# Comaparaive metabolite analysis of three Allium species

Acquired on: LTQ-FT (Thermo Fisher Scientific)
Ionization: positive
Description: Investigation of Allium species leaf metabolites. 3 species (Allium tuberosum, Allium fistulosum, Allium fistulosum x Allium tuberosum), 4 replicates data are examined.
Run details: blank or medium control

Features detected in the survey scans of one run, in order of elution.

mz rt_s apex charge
464.130 410 1.5e5 -
408.135 410 7.1e4 -
537.149 411 2.6e5 -
214.003 413 7.1e4 -
465.127 417 1.1e5 -
538.148 417 8.1e4 -
241.074 429 7.5e4 -
235.180 431 1.3e5 -
406.138 443 3.2e5 1
332.120 443 1.2e5 -
556.172 443 8.8e4 -
482.153 445 1.3e5 -
266.232 445 8.1e4 -
235.180 447 1.6e5 -
582.207 451 6.8e4 -
480.157 455 5.4e5 1
555.175 455 1.0e5 -
266.233 455 7.1e4 -
376.038 457 2.2e5 -
508.188 457 1.2e5 1
380.032 459 7.5e4 -
554.175 460 2.4e5 -
265.006 464 7.4e4 -
235.180 466 1.4e5 -
274.006 474 8.8e4 -
274.007 488 9.9e4 -
315.093 488 9.6e4 -
235.180 496 1.3e5 -
266.232 496 6.6e4 -
235.180 506 1.3e5 -
274.007 514 1.1e5 -
235.181 530 1.4e5 -
235.180 534 1.3e5 -
235.180 540 1.3e5 -
274.007 546 1.2e5 -
235.180 570 1.3e5 -
274.007 570 8.3e4 -
250.991 582 6.7e4 -
235.181 605 1.1e5 -
250.991 609 7.5e4 -
